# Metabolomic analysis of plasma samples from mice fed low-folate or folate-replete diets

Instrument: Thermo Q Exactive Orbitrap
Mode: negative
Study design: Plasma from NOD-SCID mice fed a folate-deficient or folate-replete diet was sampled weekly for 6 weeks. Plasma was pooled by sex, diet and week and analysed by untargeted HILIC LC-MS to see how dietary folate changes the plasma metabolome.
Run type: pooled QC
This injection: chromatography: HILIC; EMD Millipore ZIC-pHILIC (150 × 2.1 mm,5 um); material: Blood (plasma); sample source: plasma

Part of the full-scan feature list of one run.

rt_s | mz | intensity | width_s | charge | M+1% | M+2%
606 | 139.045 | 8.4e4 | 11 | - | - | -
606 | 218.067 | 5.1e4 | 15 | - | - | -
606 | 170.834 | 4.1e4 | 20 | - | - | -
606 | 466.961 | 3.8e4 | 9 | - | - | -
608 | 272.884 | 2.1e5 | 11 | - | - | -
608 | 388.984 | 1.5e5 | 11 | 1 | 25 | -
608 | 383.974 | 9.2e4 | 7 | - | - | -
608 | 479.158 | 8.5e4 | 9 | - | - | -
608 | 311.007 | 6.5e4 | 11 | - | - | -
608 | 331.037 | 5.9e4 | 8 | - | - | -
608 | 624.148 | 5.8e4 | 22 | - | - | -
608 | 174.997 | 5.0e4 | 7 | - | - | -
608 | 474.147 | 3.9e4 | 9 | - | - | -
609 | 80.975 | 4.6e5 | 5 | - | - | -
609 | 156.031 | 8.0e4 | 21 | - | - | -
610 | 202.036 | 4.2e4 | 11 | - | - | -
611 | 229.012 | 3.5e5 | 11 | 1 | 8 | -
611 | 326.962 | 2.3e5 | 9 | - | - | -
611 | 248.984 | 1.8e5 | 9 | - | - | -
611 | 212.963 | 1.2e5 | 9 | - | - | -
611 | 192.989 | 9.9e4 | 11 | - | - | -
611 | 404.939 | 6.8e4 | 8 | - | - | -
611 | 264.041 | 6.4e4 | 9 | - | - | -
611 | 240.001 | 4.3e4 | 12 | - | - | -
611 | 160.948 | 4.3e4 | 9 | - | - | -
612 | 332.918 | 1.7e5 | 9 | 1 | 17 | -
612 | 374.874 | 1.5e5 | 8 | 1 | 17 | -
612 | 238.927 | 1.5e5 | 9 | - | - | -
612 | 254.034 | 1.2e5 | 8 | - | - | -
612 | 410.895 | 1.0e5 | 9 | 1 | 19 | -
612 | 298.893 | 8.0e4 | 9 | - | - | -
612 | 261.038 | 6.1e4 | 9 | - | - | -
612 | 274.971 | 6.1e4 | 7 | - | - | -
612 | 350.861 | 5.8e4 | 28 | - | - | -
612 | 192.912 | 5.3e4 | 9 | - | - | -
612 | 180.934 | 5.1e4 | 11 | - | - | -
612 | 343.996 | 4.7e4 | 12 | - | - | -
612 | 340.904 | 4.5e4 | 9 | - | - | -
612 | 211.002 | 4.1e4 | 11 | - | - | -
614 | 314.907 | 4.3e5 | 9 | 1 | 16 | 9
614 | 139.007 | 3.4e5 | 56 | - | - | -
614 | 237.929 | 2.0e5 | 9 | 1 | 20 | -
614 | 218.919 | 1.6e5 | 9 | - | - | -
614 | 78.959 | 1.5e5 | 17 | - | - | -
614 | 392.885 | 1.4e5 | 8 | 1 | 23 | -
614 | 140.942 | 1.3e5 | 9 | - | - | -
614 | 297.896 | 1.2e5 | 9 | - | - | -
614 | 423.092 | 9.1e4 | 9 | - | - | -
614 | 159.952 | 8.6e4 | 9 | - | - | -
614 | 120.955 | 7.0e4 | 11 | - | - | -
614 | 154.999 | 6.2e4 | 9 | - | - | -
614 | 254.940 | 5.2e4 | 7 | - | - | -
614 | 184.939 | 4.4e4 | 8 | - | - | -
614 | 102.957 | 3.9e4 | 11 | - | - | -
615 | 268.087 | 8.6e4 | 12 | - | - | -
615 | 142.949 | 5.2e4 | 8 | - | - | -
615 | 262.926 | 4.3e4 | 11 | - | - | -
615 | 208.921 | 4.3e4 | 8 | - | - | -
615 | 241.095 | 4.1e4 | 15 | - | - | -
616 | 73.030 | 1.6e5 | 23 | - | - | -
616 | 277.057 | 5.7e4 | 23 | - | - | -
616 | 316.982 | 4.6e4 | 9 | - | - | -
617 | 164.057 | 2.2e5 | 17 | - | - | -
617 | 363.984 | 4.4e4 | 20 | - | - | -
618 | 296.087 | 3.2e5 | 12 | 1 | 14 | -
618 | 256.094 | 9.2e4 | 11 | - | - | -
618 | 190.018 | 8.6e4 | 20 | - | - | -
618 | 318.069 | 6.9e4 | 11 | - | - | -
618 | 411.091 | 5.7e4 | 18 | - | - | -
618 | 296.075 | 5.2e4 | 12 | - | - | -
618 | 467.142 | 4.7e4 | 20 | - | - | -
618 | 74.025 | 4.4e4 | 31 | - | - | -
619 | 122.025 | 9.4e4 | 8 | - | - | -
619 | 294.766 | 6.3e4 | 109 | - | - | -
619 | 318.057 | 3.9e4 | 11 | - | - | -
621 | 174.955 | 2.6e5 | 23 | - | - | -
621 | 210.029 | 2.4e5 | 9 | - | - | -
621 | 203.068 | 2.3e5 | 11 | - | - | -
621 | 166.015 | 1.7e5 | 11 | - | - | -
621 | 112.041 | 1.5e5 | 21 | - | - | -
621 | 114.936 | 1.5e5 | 8 | - | - | -
621 | 156.944 | 1.3e5 | 25 | - | - | -
621 | 232.011 | 1.1e5 | 12 | - | - | -
621 | 357.105 | 1.0e5 | 11 | - | - | -
621 | 103.004 | 6.9e4 | 14 | - | - | -
621 | 165.092 | 5.8e4 | 85 | - | - | -
621 | 648.202 | 4.7e4 | 12 | - | - | -
621 | 243.099 | 4.4e4 | 15 | - | - | -
622 | 91.022 | 4.5e5 | 11 | - | - | -
622 | 155.947 | 2.0e5 | 24 | - | - | -
622 | 185.057 | 1.9e5 | 11 | - | - | -
622 | 234.922 | 1.2e5 | 21 | - | - | -
622 | 133.015 | 1.1e5 | 12 | - | - | -
622 | 74.994 | 9.8e4 | 83 | - | - | -
622 | 225.050 | 8.2e4 | 9 | - | - | -
622 | 313.932 | 4.8e4 | 24 | - | - | -
622 | 231.999 | 3.9e4 | 11 | - | - | -
622 | 294.889 | 3.6e4 | 25 | - | - | -
622 | 253.033 | 3.6e4 | 9 | - | - | -
623 | 303.132 | 4.5e5 | 11 | 1 | 14 | -
